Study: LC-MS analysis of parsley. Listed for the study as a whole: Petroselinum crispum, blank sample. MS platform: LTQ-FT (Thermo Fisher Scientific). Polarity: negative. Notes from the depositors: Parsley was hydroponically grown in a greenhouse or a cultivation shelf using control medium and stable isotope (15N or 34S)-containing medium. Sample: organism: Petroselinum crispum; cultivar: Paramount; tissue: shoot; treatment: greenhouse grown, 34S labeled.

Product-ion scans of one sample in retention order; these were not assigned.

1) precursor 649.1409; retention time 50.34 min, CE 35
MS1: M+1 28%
[473.3394,11]
[587.1645,7]
[588.1782,11]
[589.2455,100]
[605.1722,5]
[606.4385,21]
[607.3123,89]
[631.3868,5]

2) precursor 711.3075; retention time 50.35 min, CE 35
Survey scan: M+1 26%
[495.2021,19]
[508.8415,13]
[535.5258,50]
[651.2432,40]
[668.4204,100]
[669.1597,24]
[669.8013,18]
[670.4136,12]
[684.3895,26]
[693.6058,26]

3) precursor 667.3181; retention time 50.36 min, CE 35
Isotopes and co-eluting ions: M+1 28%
[431.3972,17]
[449.3373,22]
[491.4308,100]
[545.4130,3]
[563.4078,10]
[605.3581,10]
[649.3399,20]

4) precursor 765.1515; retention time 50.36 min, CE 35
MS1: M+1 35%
[417.2866,85]
[519.1124,33]
[561.1804,18]
[619.2898,100]
[677.2332,34]
[679.2851,63]
[721.3234,36]
[723.0669,16]
[746.1049,26]
[747.0767,14]

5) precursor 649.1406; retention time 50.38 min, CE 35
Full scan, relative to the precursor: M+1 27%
[472.5485,9]
[473.4330,12]
[487.4442,8]
[587.2621,5]
[588.2790,17]
[589.1738,69]
[605.2249,9]
[606.5403,17]
[607.2351,100]
[630.4344,8]

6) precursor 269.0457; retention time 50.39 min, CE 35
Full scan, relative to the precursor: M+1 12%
[116.9558,14]
[149.0411,26]
[169.1341,11]
[181.0852,15]
[183.0182,28]
[197.0960,32]
[201.0908,21]
[224.0800,31]
[225.1178,100]
[227.1087,31]

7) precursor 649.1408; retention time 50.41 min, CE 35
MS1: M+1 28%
[472.4022,5]
[473.3579,15]
[587.3095,6]
[588.2396,19]
[589.2896,69]
[605.3055,6]
[606.1896,6]
[607.2320,100]
[630.3464,7]
[631.2701,6]

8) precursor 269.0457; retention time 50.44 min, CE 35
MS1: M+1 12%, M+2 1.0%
[149.0272,21]
[169.0409,13]
[181.1170,17]
[183.0282,31]
[196.1392,16]
[197.2188,30]
[201.1533,20]
[224.1791,22]
[225.0785,100]
[227.0921,28]

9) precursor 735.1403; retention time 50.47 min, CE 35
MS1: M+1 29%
[558.4559,55]
[559.3019,69]
[573.2867,31]
[587.7428,36]
[614.1617,70]
[622.7386,47]
[647.2224,84]
[670.0901,28]
[691.3562,71]
[716.3669,100]

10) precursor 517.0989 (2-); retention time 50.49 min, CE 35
[269.1073,100]
[285.0901,14]
[355.2742,27]
[363.1765,16]
[413.2930,11]
[431.1426,18]
[457.3581,19]
[469.0543,18]
[473.3583,81]
[475.4813,32]

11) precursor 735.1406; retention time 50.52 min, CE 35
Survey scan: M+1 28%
[268.9875,19]
[520.7421,20]
[558.4106,68]
[559.2250,59]
[647.0685,100]
[649.3773,27]
[652.7516,21]
[675.5524,17]
[690.4777,18]
[717.2702,17]

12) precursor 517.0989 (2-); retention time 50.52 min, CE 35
[269.1112,100]
[270.2570,10]
[313.2476,6]
[381.2483,7]
[385.1866,10]
[431.3331,12]
[456.5042,6]
[473.3647,41]
[475.0776,10]
[499.0244,43]

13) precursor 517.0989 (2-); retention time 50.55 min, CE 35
[269.0117,100]
[293.6638,17]
[413.3315,12]
[420.1067,15]
[431.2936,27]
[457.4824,10]
[471.4101,7]
[473.4089,19]
[487.0862,18]
[499.3649,7]

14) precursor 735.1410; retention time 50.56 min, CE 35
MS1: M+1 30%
[424.3098,18]
[429.3284,12]
[517.2794,20]
[634.4485,12]
[647.0550,100]
[675.3937,26]
[689.9943,42]
[691.4268,19]
[693.2401,13]
[707.2492,20]

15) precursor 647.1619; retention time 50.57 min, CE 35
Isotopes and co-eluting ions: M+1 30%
[587.1886,81]
[605.1875,100]

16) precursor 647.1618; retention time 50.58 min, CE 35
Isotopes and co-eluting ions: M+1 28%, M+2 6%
[587.2115,70]
[605.2143,100]

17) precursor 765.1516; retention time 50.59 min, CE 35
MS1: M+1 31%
[617.0850,20]
[619.2809,4]
[677.1003,100]
[746.7394,4]

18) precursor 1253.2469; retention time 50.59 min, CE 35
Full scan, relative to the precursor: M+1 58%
[721.3223,63]
[781.3848,12]
[926.4446,98]
[978.9235,22]
[1089.8927,16]
[1102.2118,25]
[1162.3457,26]
[1203.4001,32]
[1216.2400,100]

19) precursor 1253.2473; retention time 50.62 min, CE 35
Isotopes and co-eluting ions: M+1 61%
[1108.2433,46]
[1172.4017,18]
[1192.3127,71]
[1220.3032,100]
[1235.2776,37]

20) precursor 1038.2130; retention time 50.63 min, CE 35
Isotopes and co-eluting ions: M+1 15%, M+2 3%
[432.9079,5]
[473.2419,95]
[474.1522,95]
[475.2011,100]
[476.2655,35]
[518.5688,6]
[947.6844,5]
[948.7578,4]
[949.6602,5]
[993.7444,17]

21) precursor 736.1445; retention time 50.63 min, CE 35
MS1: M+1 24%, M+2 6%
[328.1180,20]
[417.2706,31]
[490.2484,35]
[513.3014,87]
[545.4049,69]
[650.5074,100]
[675.5193,65]
[681.7089,28]
[717.6939,57]

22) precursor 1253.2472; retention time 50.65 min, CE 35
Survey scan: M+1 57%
[466.8869,75]
[548.5358,77]
[753.9199,32]
[914.4666,96]
[1116.4146,100]
[1209.3936,44]
[1235.4148,62]

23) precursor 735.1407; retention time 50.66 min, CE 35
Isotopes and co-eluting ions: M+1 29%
[267.2903,21]
[355.2655,20]
[530.1506,54]
[558.2432,20]
[559.3779,100]
[592.9759,38]
[606.3157,73]
[631.4764,19]
[691.6528,17]
[717.3594,76]

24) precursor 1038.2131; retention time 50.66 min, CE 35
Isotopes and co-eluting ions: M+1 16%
[433.2336,5]
[473.1789,97]
[474.1963,99]
[475.0815,100]
[476.0451,34]
[563.1575,9]
[992.7771,9]
[993.6870,11]
[1007.1700,4]
[1019.3582,7]

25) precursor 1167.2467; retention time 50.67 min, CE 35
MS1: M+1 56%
[473.1417,4]
[605.2192,100]
[648.5746,6]
[719.2695,3]
[1001.6865,4]
[1005.4440,3]
[1078.9214,4]
[1089.5969,3]

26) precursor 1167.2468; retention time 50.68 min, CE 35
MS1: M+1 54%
[473.1365,6]
[605.1957,100]
[649.1316,4]
[1104.5667,4]
[1122.5566,8]

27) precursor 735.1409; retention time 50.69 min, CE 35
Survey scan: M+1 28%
[471.4369,13]
[484.3473,13]
[546.0914,18]
[559.4998,100]
[591.6321,15]
[648.4763,14]
[691.6121,36]
[692.2908,17]
[699.4391,13]
[717.2864,27]

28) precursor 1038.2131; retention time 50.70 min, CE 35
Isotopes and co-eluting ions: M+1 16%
[473.1718,65]
[474.1209,100]
[475.2647,72]
[476.2376,45]
[518.6335,7]
[544.9980,4]
[949.4362,5]
[993.6594,18]
[994.4829,4]
[1019.9409,6]

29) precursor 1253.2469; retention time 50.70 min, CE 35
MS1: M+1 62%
[533.4180,39]
[897.1147,37]
[995.2284,100]
[1072.3342,20]
[1077.4124,48]
[1078.3867,47]
[1192.5027,16]
[1235.4380,54]

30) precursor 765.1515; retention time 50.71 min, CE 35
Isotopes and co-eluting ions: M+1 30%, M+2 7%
[443.1605,23]
[546.5004,12]
[547.3378,18]
[567.3692,19]
[618.2224,13]
[620.4514,18]
[676.8358,15]
[678.0538,100]
[721.3600,12]
[747.2548,21]
